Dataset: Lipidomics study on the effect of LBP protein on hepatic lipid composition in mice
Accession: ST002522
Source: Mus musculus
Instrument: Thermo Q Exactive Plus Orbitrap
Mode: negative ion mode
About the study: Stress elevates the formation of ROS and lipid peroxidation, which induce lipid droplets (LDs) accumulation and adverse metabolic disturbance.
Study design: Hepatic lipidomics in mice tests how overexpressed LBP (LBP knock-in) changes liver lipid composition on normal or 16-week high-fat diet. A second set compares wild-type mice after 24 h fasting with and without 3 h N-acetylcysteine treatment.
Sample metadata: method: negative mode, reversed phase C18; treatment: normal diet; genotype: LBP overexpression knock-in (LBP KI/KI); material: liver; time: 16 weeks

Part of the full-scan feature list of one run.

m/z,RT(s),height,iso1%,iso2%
672.2882,99,1.2e5,-,-
528.3055,99,1.1e5,-,-
718.2828,99,1.0e5,-,-
660.2491,99,8.8e4,-,-
654.2303,99,8.6e4,-,-
784.2618,99,8.6e4,-,-
204.9915,99,6.7e4,-,-
303.2311,99,5.8e4,-,-
647.3162,99,5.5e4,-,-
269.0239,99,4.1e4,-,-
584.2363,100,1.5e5,-,-
552.2697,100,1.5e5,36,-
606.2993,100,1.5e5,36,-
652.2228,100,1.1e5,-,-
707.2596,100,9.4e4,-,-
578.2989,100,9.0e4,-,-
253.1790,100,6.5e4,-,-
215.0650,100,6.1e4,-,-
272.2295,100,6.0e4,-,-
720.2095,100,5.8e4,-,-
725.3034,100,5.7e4,-,-
612.2869,100,5.7e4,-,-
295.0230,100,5.0e4,-,-
775.2475,100,4.7e4,-,-
792.2875,100,3.9e4,-,-
700.3018,101,2.4e5,40,-
504.3067,101,2.2e5,28,-
648.2890,101,2.2e5,35,-
636.2502,101,1.8e5,31,-
655.2458,101,8.0e4,-,-
266.0740,101,7.8e4,-,-
710.2567,101,7.4e4,-,-
293.2102,101,6.7e4,-,-
676.3407,101,6.1e4,-,-
416.9252,101,5.3e4,-,-
830.2578,101,5.2e4,-,-
270.8891,101,4.5e4,-,-
598.2438,101,4.4e4,-,-
281.0346,101,4.4e4,-,-
639.2730,103,3.0e5,33,-
694.2845,103,1.8e5,36,-
608.3537,103,1.7e5,31,-
762.2713,103,1.1e5,-,-
616.2890,103,9.6e4,-,-
701.2428,103,8.8e4,-,-
279.0370,103,7.9e4,-,-
319.2256,103,7.7e4,-,-
204.0284,103,7.7e4,-,-
842.3895,103,7.5e4,-,-
538.2876,103,7.2e4,-,-
723.2322,103,6.1e4,-,-
704.2358,103,6.0e4,-,-
254.9741,103,5.4e4,-,-
271.1533,103,5.1e4,-,-
267.1947,103,5.0e4,-,-
643.3369,103,4.8e4,-,-
558.2335,103,4.8e4,-,-
208.9830,103,4.6e4,-,-
279.2307,103,4.0e4,-,-
339.1976,104,2.4e5,24,-
518.2465,104,1.5e5,-,-
716.2758,104,1.3e5,-,-
253.9634,104,1.0e5,-,-
698.2199,104,8.3e4,-,-
768.2890,104,7.8e4,-,-
615.3458,104,6.3e4,-,-
769.2301,104,5.7e4,-,-
846.2316,104,5.7e4,-,-
237.9686,104,5.5e4,-,-
229.9505,104,4.9e4,-,-
388.2502,105,2.8e5,26,-
526.3117,105,2.5e5,29,-
286.9678,105,1.9e5,-,-
404.1020,105,1.9e5,-,-
528.2691,105,1.5e5,-,-
630.2332,105,1.1e5,-,-
551.2569,105,9.2e4,-,-
236.0133,105,7.3e4,-,-
622.2835,105,5.9e4,-,-
586.2348,105,5.2e4,-,-
560.2361,105,5.0e4,-,-
778.2439,105,4.6e4,-,-
215.0238,105,4.4e4,-,-
665.2885,107,1.3e5,-,-
658.3304,107,1.1e5,30,-
328.0561,107,8.5e4,-,-
522.2804,107,8.4e4,-,-
504.2700,107,8.1e4,-,-
527.3917,107,6.0e4,-,-
441.0306,107,5.6e4,-,-
847.1894,107,4.6e4,-,-
214.9983,108,8.9e4,-,-
343.0048,108,6.9e4,-,-
275.0180,108,6.7e4,-,-
525.3625,108,6.6e4,-,-
527.2934,108,5.3e4,-,-
321.9506,108,4.4e4,-,-
484.9125,108,4.1e4,-,-
368.8872,108,4.0e4,-,-
340.1228,109,2.6e5,-,-
299.9170,109,2.2e5,-,-
390.8677,109,1.9e5,-,-
472.8313,109,1.1e5,-,-
361.8872,109,8.6e4,-,-
277.9712,109,5.9e4,-,-
370.9717,109,5.7e4,-,-
305.9157,109,5.1e4,-,-
283.0664,109,4.4e4,-,-
553.3302,109,4.3e4,-,-
229.9964,111,5.5e4,-,-
422.9420,112,1.2e5,-,-
513.3403,112,4.7e4,-,-
470.0218,112,4.3e4,-,-
598.8509,112,3.9e4,-,-
552.3275,114,1.8e5,-,-
490.9294,114,5.8e4,-,-
452.9195,114,5.2e4,-,-
254.9373,114,4.5e4,-,-
356.9201,114,4.3e4,-,-
305.9557,114,4.0e4,-,-
502.2912,115,1.7e5,-,-
354.9548,115,1.3e5,-,-
514.8898,115,9.6e4,-,-
508.8728,115,9.0e4,-,-
316.8852,115,7.1e4,-,-
530.8633,115,6.8e4,-,-
576.8602,115,5.7e4,-,-
360.9719,115,5.6e4,-,-
400.9064,115,5.2e4,-,-
249.8061,115,4.5e4,-,-
546.8371,115,4.0e4,-,-
585.3015,116,2.5e5,36,-
526.2900,116,1.5e5,-,-
592.8342,116,5.2e4,-,-
213.1480,116,4.9e4,-,-
294.9516,116,4.4e4,-,-
554.2853,118,6.5e4,-,-
540.8186,118,6.0e4,-,-
333.1329,118,3.9e4,-,-
386.1282,119,7.2e4,-,-
464.2749,119,6.8e4,-,-
205.0237,119,6.7e4,-,-
318.9048,119,4.0e4,-,-
275.1482,120,5.5e4,-,-
822.2306,122,1.4e5,-,-
682.2562,122,1.3e5,-,-
503.2940,122,6.3e4,-,-
243.0857,122,4.8e4,-,-
598.2855,123,2.8e5,-,-
760.2623,123,1.9e5,-,-
1171.6303,123,1.5e5,-,-
557.3171,123,1.5e5,-,-
493.2387,123,1.3e5,-,-
540.5501,123,9.2e4,-,-
753.2372,123,8.0e4,-,-
211.0957,123,7.4e4,-,-
828.2485,123,7.3e4,-,-
890.2178,123,6.9e4,-,-
688.2588,123,6.4e4,-,-
313.2001,123,6.1e4,-,-
214.1429,123,5.6e4,-,-
294.1770,123,4.9e4,-,-
327.2518,123,4.5e4,-,-
592.2896,124,3.3e5,36,-
692.2751,124,2.8e5,45,-
806.2589,124,2.6e5,-,-
1103.6445,124,2.5e5,81,-
812.2750,124,1.5e5,-,-
624.3484,124,1.1e5,-,-
652.3415,124,1.1e5,-,-
600.2838,124,1.0e5,-,-
720.3281,124,1.0e5,-,-
880.2625,124,8.3e4,-,-
295.0819,124,8.1e4,-,-
540.0966,124,8.1e4,-,-
622.2348,124,7.9e4,-,-
734.2589,124,7.1e4,-,-
770.2104,124,6.5e4,-,-
312.2241,124,6.2e4,-,-
214.9507,124,6.0e4,-,-
1061.6723,126,2.1e5,49,-
685.2494,126,1.9e5,-,-
874.2452,126,1.9e5,-,-
666.2727,126,1.6e5,-,-
660.2782,126,1.6e5,-,-
638.3642,126,1.5e5,-,-
654.3068,126,1.4e5,58,-
619.3364,126,1.3e5,-,-
745.2920,126,1.3e5,-,-
213.0750,126,1.1e5,-,-
314.2397,126,9.0e4,-,-
556.3146,126,8.2e4,-,-
377.2702,126,8.2e4,-,-
727.2600,126,7.7e4,-,-
621.3965,126,7.5e4,-,-
228.9745,126,4.1e4,-,-
686.2564,127,3.2e5,36,-
754.2431,127,2.1e5,-,-
301.5420,127,1.9e5,-,-
708.2392,127,1.8e5,-,-
